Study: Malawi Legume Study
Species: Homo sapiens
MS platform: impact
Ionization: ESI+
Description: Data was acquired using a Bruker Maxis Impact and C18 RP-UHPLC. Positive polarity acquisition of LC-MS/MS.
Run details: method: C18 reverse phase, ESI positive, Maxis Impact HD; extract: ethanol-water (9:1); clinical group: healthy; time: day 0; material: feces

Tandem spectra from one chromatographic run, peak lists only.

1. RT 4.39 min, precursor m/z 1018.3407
133.084	100,
89.057	45,
117.090	40,
177.115	33,
102.067	30,
124.079	23,
1015.823	23,
1015.571	20,
144.074	19,
265.158	19,
243.152	18,
729.413	16,
969.371	16,
419.217	16,
221.135	15,
168.102	15,
441.261	13,
321.118	13,
477.283	13,
738.407	13,
353.204	12,
668.679	12,
331.211	11,
678.384	11,
131.063	11,
921.071	11,
845.676	11,
920.401	11

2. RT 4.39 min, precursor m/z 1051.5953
1051.582	100,
133.083	56,
177.110	48,
102.065	37,
124.079	28,
159.104	26,
89.057	25,
87.041	25,
1048.867	24,
222.124	20,
460.238	19,
117.087	18,
921.500	17,
1018.584	16,
1048.594	16,
1049.135	15,
777.731	15,
858.107	15,
233.058	15,
979.587	14,
234.129	14,
610.466	14,
214.125	14,
354.187	13,
983.949	13,
1049.049	12,
873.509	12,
1050.072	12

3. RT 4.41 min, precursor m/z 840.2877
133.085	100,
89.059	79,
177.111	63,
221.140	40,
124.080	37,
87.043	29,
199.127	25,
102.068	24,
837.072	22,
243.150	19,
265.168	17,
146.093	17,
155.101	17,
117.090	14,
190.120	14,
212.130	12,
836.874	11,
80.054	11,
161.116	10,
836.677	10,
353.215	10,
837.488	9,
234.147	9,
276.155	9,
178.115	9,
90.060	8,
232.130	8,
397.242	8

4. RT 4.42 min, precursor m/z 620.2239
133.084	100,
89.058	84,
177.110	63,
124.079	43,
146.092	36,
102.066	34,
155.097	27,
221.136	25,
199.123	20,
168.106	18,
87.042	18,
80.054	18,
166.089	14,
188.101	12,
210.115	10,
190.118	10,
117.089	8,
131.068	8,
232.128	8,
243.149	8,
175.093	8,
265.160	7,
144.075	7,
134.087	6,
212.132	5,
164.102	5,
219.118	5,
254.139	5

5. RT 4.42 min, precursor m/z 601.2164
133.084	100,
89.058	98,
177.110	63,
124.079	50,
102.066	44,
146.093	32,
80.053	30,
221.137	28,
155.097	24,
87.042	22,
168.105	21,
144.076	14,
199.121	12,
166.089	12,
117.090	10,
243.147	9,
190.117	9,
265.160	9,
175.092	6,
131.067	6,
188.100	6,
111.070	6,
232.127	5,
90.062	5,
210.114	5,
134.088	5,
254.141	4,
219.117	4

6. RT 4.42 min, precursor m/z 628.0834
133.084	100,
89.058	81,
177.110	61,
124.078	43,
102.066	32,
146.092	30,
80.053	24,
221.135	23,
87.043	21,
155.097	20,
168.105	19,
199.122	18,
190.118	15,
166.090	13,
243.149	12,
117.090	10,
144.075	9,
210.116	9,
134.087	9,
188.100	9,
232.128	8,
175.093	8,
265.163	7,
219.116	6,
254.141	6,
131.069	6,
309.184	5,
107.069	4

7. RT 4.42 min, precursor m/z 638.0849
133.084	100,
89.058	76,
177.110	64,
124.080	45,
146.092	34,
102.066	33,
221.135	29,
168.105	23,
155.098	21,
188.101	20,
199.123	17,
80.053	17,
144.075	15,
87.043	14,
232.125	12,
166.088	11,
117.090	11,
190.117	10,
243.148	9,
210.115	9,
254.139	9,
134.087	7,
175.095	7,
265.161	7,
636.061	6,
131.068	6,
635.921	6,
178.114	6

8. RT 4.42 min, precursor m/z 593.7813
133.084	100,
89.058	93,
124.079	57,
177.110	53,
102.066	35,
146.091	31,
80.053	30,
221.135	24,
155.097	22,
168.104	19,
87.042	16,
199.124	12,
144.075	9,
166.090	9,
117.090	7,
243.149	7,
265.160	7,
175.094	7,
134.086	6,
188.095	6,
190.119	5,
232.127	5,
90.062	5,
178.112	5,
233.782	5,
283.168	4,
254.142	4

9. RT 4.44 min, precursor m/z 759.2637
133.084	100,
177.110	52,
89.058	46,
124.079	28,
221.135	21,
80.052	21,
144.075	20,
146.091	19,
188.103	17,
157.085	15,
243.145	14,
583.248	14,
168.105	13,
131.067	11,
155.096	10,
210.110	10,
287.177	10,
190.114	10,
219.112	10,
265.162	9,
87.041	9,
166.090	9,
252.142	9,
584.249	8,
265.134	8,
152.059	8,
117.089	8,
249.130	8

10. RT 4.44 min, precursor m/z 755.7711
133.084	100,
177.109	98,
89.058	87,
146.093	60,
155.097	51,
124.078	44,
102.066	43,
243.149	35,
221.135	31,
199.121	26,
87.040	24,
168.104	23,
752.744	23,
175.095	21,
166.089	20,
276.152	20,
117.089	19,
298.164	17,
113.058	17,
188.101	16,
752.914	16,
134.086	16,
234.143	15,
309.177	14,
178.111	14,
199.096	14,
80.053	13,
752.406	13

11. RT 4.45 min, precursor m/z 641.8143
133.086	100,
89.059	76,
177.112	61,
124.081	52,
102.067	45,
146.094	32,
221.138	31,
155.099	27,
87.043	18,
168.108	16,
199.124	15,
80.054	13,
166.091	11,
188.104	11,
309.189	8,
117.091	8,
265.166	7,
232.131	7,
144.078	7,
210.118	6,
283.176	6,
190.119	6,
243.152	6,
90.063	6,
251.082	5,
134.087	5,
175.095	5,
212.134	5

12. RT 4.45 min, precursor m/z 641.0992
133.086	100,
89.059	89,
124.080	51,
177.113	45,
102.068	39,
168.107	27,
146.093	26,
221.137	26,
80.054	21,
155.099	17,
166.092	15,
87.042	14,
265.166	12,
199.126	12,
144.078	9,
243.146	8,
117.090	8,
210.118	8,
188.105	8,
131.072	7,
90.063	7,
175.095	6,
287.174	6,
190.121	6,
251.077	6,
276.162	6,
240.112	5,
159.105	5

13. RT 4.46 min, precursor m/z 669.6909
89.060	100,
133.087	82,
177.112	65,
146.095	26,
102.068	25,
190.120	24,
80.053	24,
155.099	21,
131.070	21,
199.126	20,
221.141	20,
124.082	19,
117.090	18,
168.108	16,
243.150	15,
287.175	13,
188.104	12,
309.194	11,
166.092	10,
667.232	9,
219.121	8,
265.167	7,
212.137	7,
87.043	7,
232.131	7,
263.142	7,
667.510	7,
254.141	7

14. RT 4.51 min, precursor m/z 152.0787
129.063	100,
138.025	26,
138.065	17,
112.062	11,
118.045	11,
136.033	11,
100.029	10,
115.037	10,
133.056	9,
141.022	9,
108.039	8,
135.113	8,
116.004	8,
123.036	8,
84.961	7,
139.921	6,
139.072	5

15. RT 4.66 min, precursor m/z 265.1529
254.147	100,
263.152	46,
245.141	33,
150.010	25,
217.128	25,
168.019	21,
255.208	18,
161.130	17,
226.140	15,
131.996	14,
113.985	13,
254.206	13,
107.084	12,
253.729	11,
81.054	11,
199.156	11,
256.087	11,
175.148	10,
94.073	9,
169.020	9

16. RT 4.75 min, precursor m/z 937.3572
299.142	100,
475.171	69,
476.174	37,
761.308	35,
583.256	16,
584.266	16,
300.151	15,
935.322	14,
352.008	13,
737.877	12,
467.962	12,
881.168	12,
196.877	11,
326.284	11,
471.056	11,
615.109	11,
752.207	11,
913.022	11,
930.268	10,
476.508	10,
610.783	10,
366.070	9,
589.300	9,
201.163	9,
227.119	9,
259.087	9,
269.053	9,
295.110	9

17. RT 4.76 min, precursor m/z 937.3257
299.141	100,
475.174	46,
297.122	21,
476.180	20,
761.306	14,
441.218	14,
937.318	14,
935.300	13,
583.253	10,
922.470	10,
477.174	9,
619.022	9,
646.258	9,
296.748	8,
147.044	8,
376.766	8,
904.424	8,
935.508	8,
342.178	8,
379.929	8,
701.367	8,
670.338	7,
275.172	7,
714.634	7,
830.012	7,
478.178	7,
781.540	7,
803.548	7

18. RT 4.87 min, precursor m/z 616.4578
243.942	100,
89.058	86,
383.329	82,
117.090	79,
540.012	72,
558.023	62,
177.109	58,
289.949	58,
125.990	57,
187.154	51,
285.962	50,
168.108	49,
87.044	48,
475.988	47,
333.086	44,
347.176	44,
368.083	44,
413.982	44,
489.077	44,
185.948	43,
457.974	42,
523.025	42,
248.920	41,
393.976	41,
133.086	40,
146.093	40,
190.120	40,
352.949	39

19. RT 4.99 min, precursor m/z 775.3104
313.155	100,
299.142	19,
314.172	15,
327.176	14,
506.288	11,
533.121	10,
113.066	10,
756.107	10,
736.415	10,
475.165	9,
735.177	9,
572.919	9,
467.106	9,
338.122	9,
724.036	9,
723.047	8,
177.111	8,
236.131	8,
613.310	8,
721.471	8,
312.147	8,
342.350	8,
597.267	8,
133.083	7,
226.127	7,
333.891	7,
483.912	7,
652.978	7

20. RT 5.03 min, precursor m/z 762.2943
299.141	100,
475.173	77,
300.145	19,
476.177	17,
271.144	6,
184.077	5,
762.287	4

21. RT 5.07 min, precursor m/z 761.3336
299.141	100,
475.170	71,
300.144	21,
476.176	18,
477.172	5,
241.135	5,
225.100	4

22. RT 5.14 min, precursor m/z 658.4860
117.092	100,
175.132	65,
233.180	28,
291.222	20,
89.061	16,
483.377	15,
292.217	14,
234.179	14,
397.993	12,
309.221	12,
655.732	12,
216.947	12,
494.227	11,
149.096	11,
221.139	11,
93.040	10,
101.096	10,
428.668	10,
539.526	10,
174.104	10,
508.246	10,
656.135	10,
656.688	10,
308.853	10,
466.484	10,
529.038	10,
177.034	9,
566.921	9

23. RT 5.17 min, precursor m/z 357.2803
357.279	100,
147.120	12,
135.118	10,
149.129	9,
161.135	9,
257.233	8,
189.165	8,
175.149	8,
195.130	6,
207.136	5,
132.087	5,
215.182	5,
163.148	5,
95.087	5,
275.183	5,
175.110	4,
182.128	4,
201.139	3,
136.120	3,
177.162	3,
301.236	3,
150.102	3,
84.082	3,
201.165	3,
262.193	3,
289.212	3,
259.969	3,
325.050	3

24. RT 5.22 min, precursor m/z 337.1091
337.108	100,
133.066	14,
313.208	9,
272.889	8,
85.051	8,
313.052	7,
335.291	7,
185.090	6,
288.887	6,
187.103	6,
296.166	6,
225.164	6,
281.079	6,
303.127	6,
335.179	6,
164.017	5,
270.172	5,
230.154	5,
240.027	5,
332.217	5,
248.899	5,
304.152	5,
316.927	5,
306.048	4,
308.906	4,
333.147	4,
333.216	4,
171.102	4

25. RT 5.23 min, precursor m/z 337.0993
143.014	100,
299.039	97,
326.181	97,
112.989	90,
329.920	90,
192.889	84,
248.979	84,
125.088	81,
219.010	81,
250.989	81,
298.987	71,
328.932	71,
226.970	68,
244.050	68,
312.899	68,
99.989	64,
103.078	61,
177.069	61,
100.948	58,
245.974	58,
265.131	58,
319.210	58,
263.090	55,
275.895	55,
84.958	52

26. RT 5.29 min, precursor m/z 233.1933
233.190	100,
217.159	39,
187.115	11,
218.160	11,
230.974	11,
120.982	9,
204.143	8,
183.069	8,
158.032	7,
159.116	6,
195.017	6

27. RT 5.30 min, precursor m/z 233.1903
233.194	100,
217.161	15,
214.924	12,
105.034	10,
187.105	10,
171.032	9,
191.961	9,
133.016	7,
189.061	6,
196.951	6,
194.950	6,
223.048	5

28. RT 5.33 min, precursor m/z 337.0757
337.074	100,
301.937	56,
331.215	51,
335.220	44,
99.988	38,
261.043	37,
280.141	36,
289.144	33,
335.151	33,
265.146	32,
192.973	30,
309.167	29,
110.060	25,
113.058	25,
201.952	25,
247.123	25,
270.148	25,
133.104	24,
145.109	23,
245.035	23,
322.180	21,
298.115	20,
212.824	19

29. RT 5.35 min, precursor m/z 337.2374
337.234	100,
247.124	98,
281.024	61,
256.056	55,
275.025	45,
273.014	42,
311.895	42,
311.202	39,
288.896	38,
179.024	36,
302.260	36,
331.195	36,
165.087	34,
166.877	34,
335.210	34,
198.940	33,
291.066	33,
207.039	30,
283.143	28,
146.993	27,
129.102	25,
163.010	25,
172.935	25

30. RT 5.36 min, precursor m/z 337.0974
240.022	100,
197.054	85,
241.092	85,
263.993	82,
253.881	79,
332.201	76,
160.990	70,
201.115	70,
135.005	64,
154.031	64,
238.973	64,
335.089	64,
238.934	58,
335.135	55,
266.855	52,
316.913	52
